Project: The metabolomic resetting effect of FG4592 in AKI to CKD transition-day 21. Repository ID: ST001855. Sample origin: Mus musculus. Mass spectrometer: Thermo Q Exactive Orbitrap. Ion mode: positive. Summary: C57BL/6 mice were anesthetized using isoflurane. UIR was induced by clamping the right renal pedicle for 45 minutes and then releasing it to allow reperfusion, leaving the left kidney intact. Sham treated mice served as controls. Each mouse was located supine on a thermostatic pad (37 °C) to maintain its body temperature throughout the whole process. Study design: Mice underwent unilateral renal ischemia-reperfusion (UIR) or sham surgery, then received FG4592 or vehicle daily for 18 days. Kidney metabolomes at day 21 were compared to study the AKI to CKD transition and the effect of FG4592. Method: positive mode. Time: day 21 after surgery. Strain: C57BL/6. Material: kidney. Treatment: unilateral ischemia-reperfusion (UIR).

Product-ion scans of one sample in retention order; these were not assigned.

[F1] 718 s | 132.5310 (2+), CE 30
strong (>30%): 86.097 88.005 89.002 97.010 98.007 99.512 100.510
medium (5-30%): 87.100 106.015 107.013 108.518 109.515 111.020 112.018 115.964 117.960 135.970
weak (<5%): 97.512 99.006 100.015 101.509 138.980

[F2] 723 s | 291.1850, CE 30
strong (>30%): 291.185
weak (<5%): 248.130

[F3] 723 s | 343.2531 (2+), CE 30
strong (>30%): 216.123 236.193 236.695 270.279 388.305
medium (5-30%): 57.071 81.070 99.044 115.039 123.117 145.049 159.065 301.141 302.145 389.309
weak (<5%): 58.066 84.081 92.675 102.092 297.893 343.250 510.412

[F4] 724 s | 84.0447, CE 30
strong (>30%): 84.045
medium (5-30%): 56.050
weak (<5%): 55.055 57.034

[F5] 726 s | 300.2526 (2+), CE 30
strong (>30%): 102.092 123.117 416.337
medium (5-30%): 57.071 62.061 81.070 88.076 95.086 103.095 145.049 163.148 258.270 282.279 298.310 300.253 417.339 538.445
weak (<5%): 71.086 124.120 128.107 206.102 272.295

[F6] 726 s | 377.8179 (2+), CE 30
strong (>30%): 234.177 234.679
medium (5-30%): 84.081 102.092 123.117 166.159 284.185 288.290 302.196 303.199 424.306
weak (<5%): 62.061 81.070 110.097 235.181 285.188 406.296

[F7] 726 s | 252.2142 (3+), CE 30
strong (>30%): 57.071 71.086 102.091 123.117 132.102 189.160 211.144 302.195
medium (5-30%): 81.070 85.102 86.097 92.674 95.085 104.107 117.055 131.118 186.185 186.687 190.163 193.086 288.291 331.334

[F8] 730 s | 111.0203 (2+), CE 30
strong (>30%): 69.070 87.004 88.005 96.010 97.010
medium (5-30%): 55.055 68.050 87.506 88.503 89.002 97.508 98.007 98.512 99.512 106.015 113.964 115.964 131.974 133.974
weak (<5%): 72.938 96.511 116.972

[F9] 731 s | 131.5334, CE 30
strong (>30%): 86.097 88.005 97.010
medium (5-30%): 85.048 87.004 89.002 96.010 98.007 106.015 111.020 115.964
weak (<5%): 69.070 78.999 84.045 95.012 100.014 104.018 107.013 112.018 113.964 116.972 117.960

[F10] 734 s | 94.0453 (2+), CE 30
strong (>30%): 71.030 80.035 82.537
medium (5-30%): 53.039 53.998 54.035 59.522 67.055 68.527 71.530 72.028 80.535 81.034 91.055 91.543 105.045
weak (<5%): 62.024 83.536 89.040 92.058 100.025 118.035

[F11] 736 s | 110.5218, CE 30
strong (>30%): 87.004 96.010 97.010
medium (5-30%): 69.070 88.005 106.015
weak (<5%): 55.055 68.050 72.938 77.999 82.066 83.049 94.012

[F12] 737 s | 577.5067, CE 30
strong (>30%): 577.509
weak (<5%): 57.071 67.055 69.070 71.086 81.070 83.086 85.102 95.086 109.101

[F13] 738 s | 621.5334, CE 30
strong (>30%): 621.535
weak (<5%): 69.056 69.061 184.073

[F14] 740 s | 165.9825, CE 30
strong (>30%): 120.081
medium (5-30%): 142.967
weak (<5%): 121.084 131.049 149.023 165.983

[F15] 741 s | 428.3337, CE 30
strong (>30%): 428.334
weak (<5%): 428.213

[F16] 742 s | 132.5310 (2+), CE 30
strong (>30%): 86.097 88.005 89.002 97.010 98.007 99.512 100.510 108.518
medium (5-30%): 87.100 97.512 98.509 99.006 106.015 107.013 109.515 111.020 112.018 115.964 117.960 135.970 138.980 140.975

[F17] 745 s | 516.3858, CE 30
strong (>30%): 516.387
weak (<5%): 59.050 89.060 184.073 498.353

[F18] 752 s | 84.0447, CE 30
strong (>30%): 84.045
medium (5-30%): 56.050
weak (<5%): 55.055 57.034

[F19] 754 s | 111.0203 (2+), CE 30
strong (>30%): 87.004 88.005 96.010 97.010
medium (5-30%): 55.055 68.050 69.070 87.506 88.503 89.002 98.007 98.512 99.512 100.011 106.015 108.518 113.964 115.964 131.974 133.974
weak (<5%): 97.509 116.972

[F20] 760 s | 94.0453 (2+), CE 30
strong (>30%): 54.035 67.055 71.030 80.035 91.055
medium (5-30%): 53.039 53.998 55.055 59.522 68.527 71.530 78.037 82.537 105.045
weak (<5%): 62.024 72.028 80.535 81.034 83.039 91.543 92.058 96.053

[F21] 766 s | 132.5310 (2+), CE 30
strong (>30%): 86.097 88.005 89.002 97.010 98.007 99.512 100.510
medium (5-30%): 97.512 98.508 99.006 106.015 107.013 108.518 109.515 111.020 112.018 115.964 117.960 135.970 138.980
weak (<5%): 100.015 140.975

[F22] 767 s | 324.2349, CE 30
strong (>30%): 135.080
medium (5-30%): 136.084
weak (<5%): 324.235

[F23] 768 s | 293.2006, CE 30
strong (>30%): 293.201
weak (<5%): 221.107

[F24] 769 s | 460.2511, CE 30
strong (>30%): 283.169 339.231
medium (5-30%): 284.172
weak (<5%): 340.235

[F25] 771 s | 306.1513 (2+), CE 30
strong (>30%): 54.663 57.071 57.587 67.055 81.071 100.462 109.049 109.101 121.764 130.611 280.966 498.621 525.680

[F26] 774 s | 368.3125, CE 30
strong (>30%): 368.313
weak (<5%): 368.216 368.409

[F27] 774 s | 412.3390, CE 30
strong (>30%): 412.339
weak (<5%): 184.073

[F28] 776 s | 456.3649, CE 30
strong (>30%): 456.366
weak (<5%): 50.705 50.708 184.073

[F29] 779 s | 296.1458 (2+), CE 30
strong (>30%): 183.091 197.107 256.263
medium (5-30%): 57.071 67.055 71.086 81.070 83.086 92.675 95.086 109.101 121.101 184.099 185.106 195.138 198.110 256.003 277.215
weak (<5%): 85.102 99.081 135.117 278.218

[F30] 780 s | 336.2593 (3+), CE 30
strong (>30%): 81.070 102.092 123.117 193.138 202.107 283.263 302.196 340.320
medium (5-30%): 83.086 95.086 97.102 109.101 140.143 184.133 284.267 301.289 312.253 312.754 319.299 341.325 345.238 540.425

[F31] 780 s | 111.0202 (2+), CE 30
strong (>30%): 87.004 88.005 88.503 96.010 97.010
medium (5-30%): 55.055 69.070 89.002 96.511 97.508 98.008 98.512 99.512 106.015 108.518 113.964 115.964 116.972 131.974 133.975
weak (<5%): 68.050 87.506

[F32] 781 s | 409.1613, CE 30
strong (>30%): 409.162
weak (<5%): 184.074 289.105

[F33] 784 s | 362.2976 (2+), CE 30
strong (>30%): 57.071 85.065 123.117 184.133 202.107 283.263 312.253 312.754 340.320
medium (5-30%): 81.070 102.092 140.143 228.232 283.724 284.266 299.313 302.196 324.216 341.243 341.324 441.332 583.467

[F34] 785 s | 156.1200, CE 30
strong (>30%): 105.073 133.104
medium (5-30%): 74.938 77.042 115.964 128.089 133.975
weak (<5%): 70.066 87.063 92.949 93.037 106.073 114.091 116.071 121.068 123.084 156.120

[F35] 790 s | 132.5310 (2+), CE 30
strong (>30%): 86.097 88.005 89.002 97.010 98.007 99.512 100.510 108.518
medium (5-30%): 97.512 98.509 99.006 100.015 106.015 107.013 109.515 111.020 112.018 115.964 117.960 135.970 138.980 140.975

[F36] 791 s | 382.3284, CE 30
strong (>30%): 382.329
weak (<5%): 81.070 95.086 109.101 184.073 283.143 308.899 336.893

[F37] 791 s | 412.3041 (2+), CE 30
strong (>30%): 123.117 202.107 283.263 312.253 340.320
medium (5-30%): 62.061 81.070 84.081 95.086 102.092 140.143 145.049 184.073 184.133 203.110 284.266 312.755 324.216 341.244 341.323 402.212
weak (<5%): 228.123

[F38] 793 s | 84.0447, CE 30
strong (>30%): 84.045
medium (5-30%): 56.050
weak (<5%): 59.050

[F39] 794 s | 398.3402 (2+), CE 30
strong (>30%): 184.073 264.268 336.326
medium (5-30%): 57.071 60.081 69.070 71.086 81.070 83.086 85.029 85.101 86.097 88.076 92.675 95.086 109.102 123.117 265.270 337.328 380.351
weak (<5%): 135.117 161.132

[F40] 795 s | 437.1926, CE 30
strong (>30%): 437.193
weak (<5%): 86.097 184.073 266.284 303.120

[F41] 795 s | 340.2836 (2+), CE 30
strong (>30%): 211.087 241.133 255.136 256.144 267.122 267.185
medium (5-30%): 57.071 58.066 71.086 72.045 81.070 85.102 95.086 107.049 123.117 149.060 183.091 228.126 258.169 283.263 323.184 340.284

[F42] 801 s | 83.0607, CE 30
strong (>30%): 56.050 83.061
medium (5-30%): 55.055 59.050
weak (<5%): 60.045

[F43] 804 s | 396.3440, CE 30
strong (>30%): 396.344
weak (<5%): 396.236 396.452

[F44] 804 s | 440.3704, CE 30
strong (>30%): 440.371
weak (<5%): 184.074

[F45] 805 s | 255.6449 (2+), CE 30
strong (>30%): 57.071 71.086 190.001
medium (5-30%): 67.055 69.070 81.070 83.086 85.102 95.086 97.102 109.101 123.117 133.975 158.982 159.990 166.985 175.985 187.985 188.001 191.996 208.011 231.027

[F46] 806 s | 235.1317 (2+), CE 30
strong (>30%): 104.107 170.983 193.122
medium (5-30%): 57.071 71.086 92.676 95.086 105.070 120.081 137.060 148.076 177.055 178.122 188.001 188.993 193.049 193.995 194.081 194.126 194.980 217.195 235.133

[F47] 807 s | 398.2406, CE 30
strong (>30%): 398.241
weak (<5%): 184.073

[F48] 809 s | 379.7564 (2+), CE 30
strong (>30%): 57.071 71.086 81.070 83.086 85.102 95.086 109.101 241.021 264.268 313.273 403.214 405.214
medium (5-30%): 67.055 69.071 72.081 97.102 123.117 335.257 387.203 406.215 407.211 461.242

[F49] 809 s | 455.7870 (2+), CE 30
strong (>30%): 86.097 104.107 184.073 240.099 313.273 506.360
medium (5-30%): 71.086 81.070 83.086 85.102 95.086 97.102 109.102 166.523 203.542 209.083 282.003 300.015 314.029 314.276 507.363 524.265

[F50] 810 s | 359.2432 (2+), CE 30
strong (>30%): 199.045 239.113 255.108 256.109
medium (5-30%): 57.071 122.097 174.973 183.050 200.045 222.061 223.118 237.096 240.114 257.105 279.180
weak (<5%): 71.086 105.070 184.051 224.120 278.125 280.184 295.177

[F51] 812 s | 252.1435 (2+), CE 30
strong (>30%): 57.071 71.086 85.102 95.086 170.998 201.009 210.076
medium (5-30%): 67.055 69.070 81.070 83.086 97.101 98.984 109.101 126.972 144.982 159.982 167.999 202.010 211.144 219.019 224.023

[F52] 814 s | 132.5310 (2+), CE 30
strong (>30%): 86.097 88.005 89.002 97.010 98.007 99.512 100.510 108.518
medium (5-30%): 97.512 98.508 99.006 100.015 106.015 107.013 109.515 111.020 112.018 115.964 117.960 135.970 138.980 140.975

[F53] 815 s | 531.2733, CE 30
strong (>30%): 119.086
medium (5-30%): 120.089 133.065 256.263 257.266
weak (<5%): 116.071 118.086 135.080 184.073

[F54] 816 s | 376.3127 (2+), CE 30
strong (>30%): 102.092 123.117 302.196 311.294 368.352
medium (5-30%): 57.071 62.061 81.070 95.086 312.297 369.355 376.314 568.457
weak (<5%): 71.086 84.081 103.095 128.107 234.177 303.199 416.220 424.305 441.331

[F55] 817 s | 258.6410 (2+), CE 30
strong (>30%): 57.071 71.086 85.102 95.086 193.994 195.993
medium (5-30%): 67.055 69.071 72.045 72.090 81.070 83.086 92.673 97.102 109.102 122.925 135.081 179.979 185.154 191.978 191.997 212.005

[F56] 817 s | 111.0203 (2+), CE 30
strong (>30%): 69.070 87.004 88.005 88.503 97.010
medium (5-30%): 55.055 68.050 89.002 92.675 96.009 97.509 98.007 99.512 106.015 108.518 113.964 115.964 133.974
weak (<5%): 78.999 98.513 100.011 116.972

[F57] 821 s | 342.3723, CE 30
strong (>30%): 342.373
weak (<5%): 57.071 71.086 85.102 174.185 230.247 283.262 301.141

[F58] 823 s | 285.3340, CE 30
strong (>30%): 285.334
weak (<5%): 57.070 60.081 69.071 71.086 83.086 95.086 97.101 98.105 107.085 109.101 121.102 159.116 227.179 268.262

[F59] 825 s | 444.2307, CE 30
strong (>30%): 197.107 296.224
medium (5-30%): 229.079 297.228 328.196 331.098 344.106
weak (<5%): 184.073 184.099 196.099 198.111 216.071 329.200 345.108 444.229

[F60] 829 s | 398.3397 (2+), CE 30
strong (>30%): 184.073 264.268
medium (5-30%): 57.071 71.086 83.086 86.097 95.086 109.101 119.086 265.272 298.309 312.117
weak (<5%): 69.070 81.070 85.102 97.102 135.117 147.117 149.132 161.132 185.076 262.253

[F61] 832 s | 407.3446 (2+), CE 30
strong (>30%): 184.073 264.268
medium (5-30%): 57.071 69.070 71.086 86.097 109.101 185.077
weak (<5%): 81.070 83.086 85.102 92.671 92.677 95.086 125.000 265.273

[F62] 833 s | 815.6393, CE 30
strong (>30%): 184.073
medium (5-30%): 86.097 185.077
weak (<5%): 125.000 186.077

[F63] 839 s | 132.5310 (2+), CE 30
strong (>30%): 86.097 88.005 89.002 97.010 98.007 99.512 100.510
medium (5-30%): 97.512 98.509 99.006 106.015 107.013 108.518 109.515 111.020 112.018 115.964 116.972 117.960 135.970 138.980 140.975
